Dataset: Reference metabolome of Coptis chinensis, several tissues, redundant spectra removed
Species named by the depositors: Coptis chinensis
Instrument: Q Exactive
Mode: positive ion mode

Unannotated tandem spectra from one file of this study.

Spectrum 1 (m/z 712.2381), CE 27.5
Strong [above 30% of base peak]: 278.0811, 306.0760, 712.2333 | Medium [5-30%]: 307.0836, 319.0841, 334.1072, 336.1229 | Weak [below 5%]: 58.0661, 290.0806, 303.1003, 304.0966, 308.0856, 318.0747, 320.0909, 322.1053, 323.1133, 335.1103, 338.1381

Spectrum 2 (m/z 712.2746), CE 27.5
Strong [above 30% of base peak]: 336.1227, 712.2752 | Medium [5-30%]: 320.0912, 321.0973, 322.1034, 323.1136, 334.1068, 337.1296, 338.1382, 484.1735, 502.1872, 514.1863, 516.2032 | Weak [below 5%]: 278.0814, 292.0973, 335.1128, 500.1733, 548.2304

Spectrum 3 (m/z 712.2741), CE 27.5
Strong [above 30% of base peak]: 712.2741 | Medium [5-30%]: 278.0811, 294.1115, 306.0773, 306.1136, 308.0924, 319.0820, 320.0926, 322.1068, 323.1150, 334.1071, 336.1225, 337.1304, 338.1377, 353.1568, 682.2279, 696.2409 | Weak [below 5%]: 318.0763

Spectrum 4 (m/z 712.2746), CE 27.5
Strong [above 30% of base peak]: 336.1227, 712.2752 | Medium [5-30%]: 320.0912, 321.0973, 322.1034, 323.1136, 334.1068, 337.1296, 338.1382, 484.1735, 502.1872, 514.1863, 516.2032 | Weak [below 5%]: 278.0814, 292.0973, 335.1128, 500.1733, 548.2304

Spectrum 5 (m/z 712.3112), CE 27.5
Strong [above 30% of base peak]: 58.0661, 278.0805, 306.0757, 309.1119, 712.3037 | Medium [5-30%]: 167.0702, 277.0859, 294.0882, 295.0953, 307.0832, 319.0837, 320.0910, 334.1078, 336.1224 | Weak [below 5%]: 161.0595, 187.0753, 303.1005, 350.1008

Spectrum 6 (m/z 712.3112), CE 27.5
Strong [above 30% of base peak]: 58.0661, 309.1119, 712.3154 | Medium [5-30%]: 167.0702, 277.0856, 278.0798, 294.0881, 295.0963, 303.1015, 306.0754 | Weak [below 5%]: 161.0596, 187.0757, 249.0909, 275.1057, 281.1165, 307.0871, 311.1262, 320.0935

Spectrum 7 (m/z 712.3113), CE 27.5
Strong [above 30% of base peak]: 58.0661, 309.1122, 712.3163 | Medium [5-30%]: 167.0699, 277.0859, 278.0806, 294.0886, 295.0963, 306.0757 | Weak [below 5%]: 161.0600, 187.0758, 275.1064, 303.1010, 307.0867, 319.0861, 320.0936, 334.1081, 336.1238

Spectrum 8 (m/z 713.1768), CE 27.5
Strong [above 30% of base peak]: 655.1339, 683.1291, 713.1760 | Medium [5-30%]: 607.1134, 609.1277, 639.1390 | Weak [below 5%]: 57.9432, 62.0116, 131.0494, 320.0913, 334.1077, 336.1245, 337.0508, 621.1285, 623.1147, 637.9219

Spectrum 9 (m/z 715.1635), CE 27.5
Strong [above 30% of base peak]: 364.0811, 715.1640 | Medium [5-30%]: 336.1222 | Weak [below 5%]: 156.9928, 318.0758, 320.0563, 320.0916, 321.0992, 359.0416, 491.6511, 533.0530, 606.0402

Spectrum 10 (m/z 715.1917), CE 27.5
Strong [above 30% of base peak]: 715.1917 | Medium [5-30%]: 305.0680, 306.0768, 320.0912, 333.0636, 334.0716, 334.1086, 348.0865, 364.0827, 496.1410, 623.1369, 638.1285, 639.1421, 653.1543, 697.1816 | Weak [below 5%]: 318.0403, 319.0850, 482.1236

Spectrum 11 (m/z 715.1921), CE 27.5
Strong [above 30% of base peak]: 715.1909 | Medium [5-30%]: 305.0681, 306.0750, 319.0837, 320.0898, 322.1067, 333.0628, 334.1067, 335.1106, 348.0866, 351.1084, 364.0812, 482.1253, 496.1382, 623.1370, 638.1333, 653.1576, 697.1808

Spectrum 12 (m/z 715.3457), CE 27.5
Strong [above 30% of base peak]: 409.1620 | Medium [5-30%]: 329.1720, 553.2964, 715.3536 | Weak [below 5%]: 289.1036, 320.0913, 321.0971, 336.1228, 391.2467

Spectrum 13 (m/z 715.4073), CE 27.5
Strong [above 30% of base peak]: 245.0469, 267.0677, 285.0783, 349.1460, 385.1672 | Medium [5-30%]: 201.0362, 229.0520, 241.0528, 249.0564, 255.0676, 257.0833, 283.0626, 319.0837, 334.1083, 367.1568, 715.4125 | Weak [below 5%]: 253.0523, 320.0910

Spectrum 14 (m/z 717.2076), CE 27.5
Strong [above 30% of base peak]: 717.2070 | Medium [5-30%]: 320.0921, 334.1062, 352.1172, 364.0828, 493.1389, 514.1492, 669.1505, 673.1827, 701.1744 | Weak [below 5%]: 165.0552, 320.0559, 321.0982, 336.1242, 353.1272, 480.1094, 629.1872, 659.1682

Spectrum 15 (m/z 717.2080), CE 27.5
Strong [above 30% of base peak]: 320.0548, 334.2359, 335.0785, 480.1081, 508.1038 | Medium [5-30%]: 165.0549, 322.1063, 336.1223, 350.1017, 465.0837, 493.1388, 514.1487, 526.1076, 555.3054, 641.1527, 669.1527, 673.1705, 701.1740

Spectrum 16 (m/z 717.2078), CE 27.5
Strong [above 30% of base peak]: 338.1021, 351.1104, 717.2086 | Medium [5-30%]: 278.0810, 294.0774, 306.0752, 309.0999, 321.0634, 321.1007, 322.0720, 325.0942, 334.1075, 336.0870, 337.0942, 352.1187, 366.0979, 383.0998 | Weak [below 5%]: 320.0912

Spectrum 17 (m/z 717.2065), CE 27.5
Strong [above 30% of base peak]: 368.1128 | Medium [5-30%]: 717.1985 | Weak [below 5%]: 308.0906, 321.0998, 334.0718, 334.1078, 336.1229

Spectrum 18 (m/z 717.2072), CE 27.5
Strong [above 30% of base peak]: 190.0498, 336.1245, 717.2081 | Medium [5-30%]: 172.0393, 193.0495, 321.0987, 336.0868, 380.0762, 498.1193, 528.1664 | Weak [below 5%]: 165.0552, 306.0773, 320.0913, 322.1064, 337.1315, 470.1234, 514.1500, 687.1622

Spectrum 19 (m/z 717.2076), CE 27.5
Strong [above 30% of base peak]: 336.0866 | Medium [5-30%]: 292.0600, 320.0553, 321.0632

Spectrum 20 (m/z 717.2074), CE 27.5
Strong [above 30% of base peak]: 320.0554, 335.0786, 350.1023, 368.1131 | Medium [5-30%]: 306.0758, 319.0823, 320.0881, 321.0990, 322.1074, 334.1059, 387.1671, 717.2077 | Weak [below 5%]: 185.0104, 292.0603, 307.0849, 318.0766, 335.1101, 336.1216

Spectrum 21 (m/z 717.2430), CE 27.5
Strong [above 30% of base peak]: 505.1387, 685.2180, 717.2448 | Medium [5-30%]: 336.1228, 338.1393, 349.0944, 490.1117, 498.1511, 500.1729, 514.1522, 520.1628, 528.1669, 529.1746, 544.1967 | Weak [below 5%]: 321.0999, 334.1091, 609.1660, 625.1914

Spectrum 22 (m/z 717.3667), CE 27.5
Strong [above 30% of base peak]: 555.3141, 717.3666 | Medium [5-30%]: 334.1086, 336.1244, 409.1649 | Weak [below 5%]: 95.0862, 103.8514, 259.0797, 321.1015, 322.1082, 331.1893, 337.1279, 338.1382, 347.0958, 368.1149, 393.2635, 507.8959, 699.1958

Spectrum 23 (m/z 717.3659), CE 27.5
Strong [above 30% of base peak]: 555.3132, 717.3668 | Medium [5-30%]: 320.0564, 322.1086, 335.0780, 336.1234, 350.1036, 443.2266 | Weak [below 5%]: 128.0520, 259.0799, 320.0919, 321.0982, 363.0903, 368.1136, 458.5290, 493.1518, 605.2776, 671.2338

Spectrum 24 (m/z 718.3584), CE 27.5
Strong [above 30% of base peak]: 364.0816, 718.3534 | Medium [5-30%]: 81.0706, 320.0911, 349.0598 | Weak [below 5%]: 55.9984, 67.0552, 175.8668, 194.0755, 279.9044

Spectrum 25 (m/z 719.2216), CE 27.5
Strong [above 30% of base peak]: 336.1224, 719.2224 | Medium [5-30%]: 306.0768, 306.1137, 319.0849, 320.0917, 320.1294, 321.0984, 322.1088, 323.1154, 334.1069, 335.1129, 336.0836, 338.1389, 350.1024, 351.1058, 382.0922, 689.1780

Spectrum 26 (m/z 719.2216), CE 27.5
Strong [above 30% of base peak]: 336.1224, 719.2224 | Medium [5-30%]: 306.0768, 306.1137, 319.0849, 320.0917, 320.1294, 321.0984, 322.1088, 323.1154, 334.1069, 335.1129, 336.0836, 338.1389, 350.1024, 351.1058, 382.0922, 689.1780

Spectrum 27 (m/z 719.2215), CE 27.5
Strong [above 30% of base peak]: 495.1537, 719.2209 | Medium [5-30%]: 319.0810, 320.0889, 334.1064, 453.1434, 467.1593, 479.1603, 481.1379, 496.1634, 511.1868 | Weak [below 5%]: 322.1070, 323.1127, 335.1114, 451.1286, 461.1497, 477.1450, 671.1644

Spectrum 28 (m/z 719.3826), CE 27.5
Strong [above 30% of base peak]: 557.3303, 719.3774 | Medium [5-30%]: 175.0391, 320.0926, 322.1068, 334.0708, 336.1222, 337.1293, 364.0815, 368.1136, 369.1165, 370.1200 | Weak [below 5%]: 308.0920, 308.1269, 309.1003, 324.1223, 354.0975, 484.1356

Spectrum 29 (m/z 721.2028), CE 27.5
Strong [above 30% of base peak]: 513.1655, 529.1969, 721.2092 | Medium [5-30%]: 334.1102, 381.1325, 471.1558, 485.1709, 497.1736, 499.1504, 514.1727 | Weak [below 5%]: 319.0833, 320.0914, 335.1125, 336.0869, 336.1240, 349.1068, 350.1124, 495.1563

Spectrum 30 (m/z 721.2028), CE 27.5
Strong [above 30% of base peak]: 513.1655, 529.1969, 721.2092 | Medium [5-30%]: 334.1102, 381.1325, 471.1558, 485.1709, 497.1736, 499.1504, 514.1727 | Weak [below 5%]: 319.0833, 320.0914, 335.1125, 336.0869, 336.1240, 349.1068, 350.1124, 495.1563

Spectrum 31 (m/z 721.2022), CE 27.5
Strong [above 30% of base peak]: 496.1394, 721.2017 | Medium [5-30%]: 165.0553, 285.0753, 320.0913, 438.0972, 452.1135, 453.1198, 466.0908, 468.1080, 470.0883, 480.1071, 481.1146, 524.1368, 542.1431 | Weak [below 5%]: 334.1070, 496.2081, 703.1877

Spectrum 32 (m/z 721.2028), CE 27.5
Strong [above 30% of base peak]: 513.1655, 529.1969, 721.2092 | Medium [5-30%]: 334.1102, 381.1325, 471.1558, 485.1709, 497.1736, 499.1504, 514.1727 | Weak [below 5%]: 319.0833, 320.0914, 335.1125, 336.0869, 336.1240, 349.1068, 350.1124, 495.1563

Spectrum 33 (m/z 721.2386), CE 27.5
Strong [above 30% of base peak]: 285.0757, 721.2385 | Medium [5-30%]: 69.0343, 336.1228, 497.1717, 533.1285, 677.2137, 691.1927, 705.2102 | Weak [below 5%]: 306.1133, 323.1150, 334.1066, 337.1272, 483.1556, 513.2048, 661.2149, 663.1993, 689.2161

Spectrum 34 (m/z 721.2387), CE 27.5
Strong [above 30% of base peak]: 721.2385 | Medium [5-30%]: 137.0602, 151.0387, 191.0701, 306.1136, 320.0926, 321.0990, 335.0787, 336.1224, 337.1275, 350.1017, 497.1717, 513.2050, 663.1975, 677.2121, 691.1926, 703.1926, 705.2053

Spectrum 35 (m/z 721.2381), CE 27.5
Strong [above 30% of base peak]: 721.2361 | Medium [5-30%]: 320.0925, 321.0968, 334.1087, 336.1250, 484.1382, 497.1751, 657.1868, 691.1998, 705.2073 | Weak [below 5%]: 165.0558, 322.1085, 337.1297, 456.1099, 512.1353, 529.1995, 677.2129, 689.2172

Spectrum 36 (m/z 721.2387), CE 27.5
Strong [above 30% of base peak]: 721.2385 | Medium [5-30%]: 137.0602, 151.0387, 191.0701, 306.1136, 320.0926, 321.0990, 335.0787, 336.1224, 337.1275, 350.1017, 497.1717, 513.2050, 663.1975, 677.2121, 691.1926, 703.1926, 705.2053

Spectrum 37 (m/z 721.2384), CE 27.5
Strong [above 30% of base peak]: 721.2384 | Medium [5-30%]: 320.0912, 336.1239, 645.1880, 659.2045, 671.2066, 673.1824, 687.1981, 703.2322 | Weak [below 5%]: 319.0857, 321.0981, 322.1084, 334.1091, 338.1411, 627.1822, 658.1667, 677.2156, 691.1897

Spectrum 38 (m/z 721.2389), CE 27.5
Strong [above 30% of base peak]: 721.2379 | Medium [5-30%]: 319.0831, 320.0901, 334.1074, 645.1856, 659.2040, 671.2007, 673.1818, 687.1985, 703.2272 | Weak [below 5%]: 321.0961, 335.1109, 336.1232, 627.1735, 661.2157, 688.2028, 691.1922, 705.2034

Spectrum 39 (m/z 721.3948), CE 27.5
Strong [above 30% of base peak]: 533.2557, 721.3947 | Medium [5-30%]: 461.2353, 473.2313, 535.2715, 593.2702, 643.3619, 661.3679 | Weak [below 5%]: 59.9212, 185.2122, 296.0585, 319.6557

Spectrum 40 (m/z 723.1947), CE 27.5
Strong [above 30% of base peak]: 693.1470, 723.1964 | Medium [5-30%]: 320.0924, 321.0949, 336.1219, 337.1262 | Weak [below 5%]: 92.9285, 107.9812, 276.0938, 323.1136, 327.9902

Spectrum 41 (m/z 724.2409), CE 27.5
Strong [above 30% of base peak]: 319.0838, 334.1072, 724.2338 | Medium [5-30%]: 290.0807, 304.0602, 318.0762, 320.0916, 336.1230, 338.1385 | Weak [below 5%]: 302.0815, 321.0943, 323.1157, 335.1107, 337.1290, 384.0858, 418.1313, 426.0962, 444.1063

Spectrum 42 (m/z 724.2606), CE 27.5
Strong [above 30% of base peak]: 320.0915, 724.2604 | Medium [5-30%]: 292.0960, 308.0922, 319.0835, 334.1069, 335.1108, 336.1205, 364.0812 | Weak [below 5%]: 137.0948, 161.0959, 290.0808, 304.0605, 318.0760, 321.0968, 337.1273, 352.1539, 526.1368

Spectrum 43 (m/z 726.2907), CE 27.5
Strong [above 30% of base peak]: 516.2018, 530.2174, 726.2925 | Medium [5-30%]: 58.0660, 294.1107, 320.0925, 321.0972, 322.1053, 334.1070, 336.1227, 337.1265, 338.1338, 470.1582, 484.1754, 500.1658, 515.1952 | Weak [below 5%]: 502.1858, 514.1853

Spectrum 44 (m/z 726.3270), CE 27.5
Strong [above 30% of base peak]: 58.0661, 309.1120, 726.3274 | Medium [5-30%]: 181.0860, 277.0860, 294.0887 | Weak [below 5%]: 161.0602, 175.0759, 187.0759, 205.0875, 249.0917, 278.0942, 289.0872, 303.1011, 310.1213, 334.1100, 335.1274, 341.1389

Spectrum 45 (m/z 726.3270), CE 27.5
Strong [above 30% of base peak]: 58.0661, 726.3281 | Medium [5-30%]: 161.0602, 175.0759, 181.0857, 187.0760, 260.0851, 275.1074, 277.0871, 294.0895, 303.1010, 309.1125, 319.0853, 320.0923, 334.1064 | Weak [below 5%]: 297.1139, 325.1461, 336.1308

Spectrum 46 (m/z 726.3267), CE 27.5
Strong [above 30% of base peak]: 58.0661, 275.1064, 303.1015, 726.3273 | Medium [5-30%]: 181.0857, 257.0958, 260.0826, 271.0749, 285.0911, 288.0787 | Weak [below 5%]: 161.0601, 187.0757, 229.1006, 243.0817, 245.0965, 273.0919, 305.1187, 317.1180

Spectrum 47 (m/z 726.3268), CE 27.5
Strong [above 30% of base peak]: 58.0661, 275.1064, 303.1016, 726.3278 | Medium [5-30%]: 181.0857, 257.0956, 260.0834, 271.0750, 285.0919, 288.0786 | Weak [below 5%]: 161.0595, 166.0629, 175.0759, 187.0759, 205.0859, 229.1026, 334.1098, 335.1273

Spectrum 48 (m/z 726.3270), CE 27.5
Strong [above 30% of base peak]: 58.0661, 309.1123, 726.3278 | Medium [5-30%]: 181.0862, 277.0858, 294.0886, 320.0924, 334.1063 | Weak [below 5%]: 192.1025, 265.0858, 279.1035, 297.1118, 303.1025, 309.1460, 310.1210, 319.0851, 336.1240, 341.1396

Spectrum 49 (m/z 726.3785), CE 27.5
Strong [above 30% of base peak]: 726.3784 | Medium [5-30%]: 520.1750, 588.2387, 602.2516, 604.2667 | Weak [below 5%]: 187.0624, 334.1085, 347.1254, 480.1460, 494.1579, 502.1629, 518.1552, 534.1893, 546.1908, 574.2219, 624.2751, 642.2839, 710.3467

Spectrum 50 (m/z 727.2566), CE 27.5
Strong [above 30% of base peak]: 181.0859, 205.0860, 336.1356, 727.2508 | Medium [5-30%]: 58.0660, 161.0594, 166.0625, 190.0626, 199.0754, 299.0736, 304.1088, 305.1165, 321.1127, 335.1286, 367.1523 | Weak [below 5%]: 275.1062, 320.1019, 337.1068

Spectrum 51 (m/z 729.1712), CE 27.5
Strong [above 30% of base peak]: 190.0499, 729.1705 | Medium [5-30%]: 174.0550, 334.0717, 699.1258 | Weak [below 5%]: 93.0705, 172.0399, 230.1479, 306.0757, 320.0551, 320.0915, 321.0962, 334.1074, 335.0785, 336.0876, 354.2755, 364.0822, 671.1271

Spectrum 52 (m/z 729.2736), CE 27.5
Strong [above 30% of base peak]: 163.0754, 175.0389, 177.0911, 207.0649 | Medium [5-30%]: 119.0492, 131.0488, 137.0598, 147.0440, 151.0760, 221.1172, 319.0821, 320.0912, 334.1066, 336.1219, 611.8127, 729.2648 | Weak [below 5%]: 144.0179, 167.0697

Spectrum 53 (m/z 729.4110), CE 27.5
Strong [above 30% of base peak]: 336.1230, 729.4102 | Medium [5-30%]: 320.0913, 321.0985 | Weak [below 5%]: 162.9997, 187.9355, 292.0958, 671.4794

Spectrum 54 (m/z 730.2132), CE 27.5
Strong [above 30% of base peak]: 319.0839, 334.1072 | Medium [5-30%]: 205.0495, 290.0812, 304.0601, 318.0756, 730.2095 | Weak [below 5%]: 175.0392, 177.0549, 191.0695, 206.0528, 207.0668, 208.0688, 302.0814, 686.2234

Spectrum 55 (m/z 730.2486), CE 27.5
Strong [above 30% of base peak]: 319.0839, 334.1072, 730.2490 | Medium [5-30%]: 290.0804, 304.0606, 318.0754 | Weak [below 5%]: 191.0692, 302.0801, 336.1221, 452.1479

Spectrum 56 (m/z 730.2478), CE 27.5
Strong [above 30% of base peak]: 319.0840, 334.1073, 730.2494 | Medium [5-30%]: 207.0652, 290.0812, 304.0607, 318.0758 | Weak [below 5%]: 147.0441, 175.0388, 176.0419, 177.0540, 208.0683, 302.0815, 320.0914

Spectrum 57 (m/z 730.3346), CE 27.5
Strong [above 30% of base peak]: 320.0917 | Medium [5-30%]: 292.0970, 730.3291 | Weak [below 5%]: 147.0443, 308.0908, 318.0759, 338.1018

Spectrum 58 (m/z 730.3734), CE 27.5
Strong [above 30% of base peak]: 592.2327, 730.3729 | Medium [5-30%]: 577.2088 | Weak [below 5%]: 77.0561, 104.9724, 184.0722, 251.9732, 255.7810, 335.9196, 496.1362, 522.1527, 578.2195, 646.2864

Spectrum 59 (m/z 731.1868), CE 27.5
Strong [above 30% of base peak]: 193.0488, 334.1065, 335.0801, 350.1034, 364.0798, 731.1955 | Medium [5-30%]: 306.0752, 320.0876, 321.0968, 334.0704, 380.1101, 425.8794, 530.7729, 611.2272

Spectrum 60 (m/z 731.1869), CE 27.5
Strong [above 30% of base peak]: 334.1069, 364.0813, 731.1866 | Medium [5-30%]: 290.0807, 291.0865, 305.0670, 308.0917, 318.0741, 319.0836, 320.0547, 320.0890, 322.1074, 334.0703, 335.1107, 346.0713, 349.0578, 713.1751 | Weak [below 5%]: 303.0531

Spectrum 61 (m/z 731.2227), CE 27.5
Strong [above 30% of base peak]: 731.2225 | Medium [5-30%]: 333.1493, 336.1225, 685.1768, 700.2103 | Weak [below 5%]: 58.0444, 90.9604, 205.7892, 320.0912, 321.0934, 334.1528, 337.1244, 470.1215, 569.2421

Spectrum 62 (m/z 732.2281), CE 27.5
Strong [above 30% of base peak]: 319.0838, 334.1071 | Medium [5-30%]: 290.0810, 304.0602, 318.0758, 336.1226, 349.0939, 364.1179, 732.2286 | Weak [below 5%]: 302.0819, 320.0898, 321.0986, 322.1066, 334.0728, 335.1111

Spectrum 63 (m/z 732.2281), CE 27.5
Strong [above 30% of base peak]: 319.0838, 334.1071 | Medium [5-30%]: 290.0810, 304.0602, 318.0758, 336.1226, 349.0939, 364.1179, 732.2286 | Weak [below 5%]: 302.0819, 320.0898, 321.0986, 322.1066, 334.0728, 335.1111

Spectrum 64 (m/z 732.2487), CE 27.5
Strong [above 30% of base peak]: 472.1602, 732.2482 | Medium [5-30%]: 177.0785, 364.1174, 372.1229, 390.1335, 408.1443, 454.1488 | Weak [below 5%]: 177.0539, 178.0826, 321.0993, 336.1230, 349.1305, 350.1016, 362.1418, 375.1100, 412.1382, 426.1534

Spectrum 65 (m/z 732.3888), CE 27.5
Strong [above 30% of base peak]: 594.2485, 732.3884 | Medium [5-30%]: 524.1703, 579.2228, 648.2964 | Weak [below 5%]: 391.7093, 465.9709, 486.1538, 498.1562, 511.1611, 522.7062, 526.1860, 538.1873, 552.1979, 564.1978, 580.2403, 593.2473, 608.2654

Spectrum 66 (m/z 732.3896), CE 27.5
Strong [above 30% of base peak]: 594.2484, 732.3887 | Medium [5-30%]: 579.2196, 580.2393 | Weak [below 5%]: 58.0661, 140.0926, 197.0879, 305.6725, 336.1238, 411.3173, 498.1515, 510.1911, 540.6266, 562.2251, 608.2637, 648.2950

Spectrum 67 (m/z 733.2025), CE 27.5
Strong [above 30% of base peak]: 318.0400, 320.0558, 333.0629, 335.0786, 348.0865, 350.1023, 715.1920 | Medium [5-30%]: 290.0809, 291.0879, 305.0687, 306.0755, 307.0843, 334.0706, 336.0493, 336.0836, 366.0977, 697.1788, 733.2023

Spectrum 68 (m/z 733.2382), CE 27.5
Strong [above 30% of base peak]: 354.1334, 733.2399 | Medium [5-30%]: 294.1128, 308.0903, 320.0561, 323.1148, 382.1269, 384.1465 | Weak [below 5%]: 191.0709, 279.0906, 307.1210, 320.0925, 335.0796, 350.1050, 351.1121, 366.0969, 410.1231, 497.1768

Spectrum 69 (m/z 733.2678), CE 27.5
Strong [above 30% of base peak]: 733.2684 | Medium [5-30%]: 313.1050, 334.1076, 336.1221, 337.1269, 463.1595, 473.1433, 477.1382, 491.1513 | Weak [below 5%]: 201.0376, 319.0841, 320.0928, 321.0957, 329.1013, 335.1128, 359.1108, 493.1650, 505.1693

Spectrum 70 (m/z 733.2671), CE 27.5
Strong [above 30% of base peak]: 733.2681 | Weak [below 5%]: 185.0420, 202.0604, 205.0485, 227.0320, 245.0435, 246.0508, 319.0854, 320.0892, 321.0982, 322.1090, 334.1094, 429.1550, 473.1463, 477.1389, 491.1541, 493.1700, 505.1633

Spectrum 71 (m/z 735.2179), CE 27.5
Strong [above 30% of base peak]: 497.1325, 511.1503, 527.1813, 735.2180 | Medium [5-30%]: 334.1100, 469.1424, 483.1561, 495.1550, 512.1587 | Weak [below 5%]: 319.0839, 320.0906, 323.1175, 336.1217, 493.1361, 494.1470, 500.1386, 691.1879, 719.1821

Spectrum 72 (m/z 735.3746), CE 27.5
Strong [above 30% of base peak]: 735.3732 | Medium [5-30%]: 533.2540, 675.3555 | Weak [below 5%]: 72.0274, 112.9110, 193.2109, 211.9422, 310.8210, 395.6537, 459.2198, 469.0562, 593.2690, 606.2899

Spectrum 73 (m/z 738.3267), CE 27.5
Strong [above 30% of base peak]: 151.0754, 738.3276 | Medium [5-30%]: 58.0661, 175.0755, 257.0965, 260.0829, 271.0765, 275.1062, 288.0776, 303.1017, 309.1138 | Weak [below 5%]: 199.0760, 277.0869, 285.0920, 294.0898, 305.1179, 306.1253, 334.1079

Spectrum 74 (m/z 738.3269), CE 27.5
Strong [above 30% of base peak]: 58.0661, 151.0754, 303.1016, 738.3270 | Medium [5-30%]: 175.0756, 257.0966, 260.0824, 271.0763, 275.1067, 288.0785 | Weak [below 5%]: 160.0526, 229.1020, 243.0814, 285.0903, 305.1181, 306.1253, 320.0945, 334.1079
